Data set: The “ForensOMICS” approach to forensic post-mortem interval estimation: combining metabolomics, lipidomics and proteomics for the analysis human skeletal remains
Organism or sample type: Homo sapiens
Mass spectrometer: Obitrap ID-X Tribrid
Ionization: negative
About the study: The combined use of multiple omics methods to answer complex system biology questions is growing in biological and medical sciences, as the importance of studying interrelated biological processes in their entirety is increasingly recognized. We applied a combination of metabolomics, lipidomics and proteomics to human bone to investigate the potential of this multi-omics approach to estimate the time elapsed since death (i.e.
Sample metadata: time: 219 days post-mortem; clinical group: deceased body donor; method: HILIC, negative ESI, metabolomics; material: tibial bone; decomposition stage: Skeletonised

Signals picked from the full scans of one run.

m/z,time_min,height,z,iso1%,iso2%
912.678,13.68,8.7e4,-,-,-
944.861,13.69,3.9e4,1,78,-
1043.855,13.70,5.6e4,1,62,-
965.839,13.70,4.0e4,-,-,-
970.876,13.70,3.0e4,-,-,-
1055.773,13.71,4.3e4,-,-,-
1112.851,13.71,3.0e4,-,-,-
884.875,13.72,7.2e4,-,-,-
943.857,13.72,5.1e4,-,-,-
917.842,13.72,4.8e4,1,61,-
1001.884,13.72,4.4e4,1,57,-
966.841,13.73,2.8e4,-,-,-
949.852,13.75,1.3e5,1,60,24
1111.850,13.75,4.2e4,-,-,-
1017.838,13.75,3.8e4,1,87,-
939.822,13.75,3.5e4,1,81,-
601.376,13.82,2.8e4,-,-,-
856.853,13.84,1.5e5,1,40,-
990.791,13.87,3.8e4,-,-,-
377.242,13.89,2.8e4,-,-,-
979.758,13.91,1.1e5,-,-,-
829.834,13.91,3.4e4,1,75,-
947.912,13.93,3.7e4,1,72,-
895.881,13.97,1.5e5,1,65,28
978.760,14.00,1.3e5,-,-,-
1078.837,14.01,4.5e4,-,-,-
1056.776,14.01,4.0e4,-,-,-
956.647,14.02,2.8e4,-,-,-
377.242,14.03,2.8e4,-,-,-
1121.993,14.04,2.8e4,1,97,-
981.759,14.05,2.9e4,-,-,-
869.865,14.05,2.7e4,-,-,-
879.812,14.11,2.9e4,-,-,-
1003.899,14.12,9.5e4,1,76,32
971.888,14.12,4.2e4,1,83,-
1071.886,14.14,3.1e4,1,100,-
961.928,14.17,6.2e4,1,84,48
977.884,14.20,9.2e4,1,59,21
967.854,14.20,3.0e4,1,65,59
912.907,14.21,3.9e4,-,-,-
945.873,14.21,3.3e4,1,78,71
752.408,14.28,2.8e4,-,-,-
1110.856,14.32,3.4e4,-,-,-
949.927,14.33,7.4e4,1,73,-
1119.881,14.37,8.6e4,-,-,-
857.866,14.37,3.7e4,1,58,-
923.912,14.40,5.4e4,1,81,-
1121.884,14.45,4.5e4,-,-,-
1120.884,14.50,7.9e4,-,-,-
1109.854,14.51,4.2e4,-,-,-
963.943,14.56,1.5e5,1,84,27
937.928,14.64,1.6e5,1,67,21
703.731,14.71,3.1e4,-,-,-
749.736,14.72,3.3e4,1,58,-
704.735,14.73,2.8e4,-,-,-
911.912,14.75,5.7e4,1,67,21
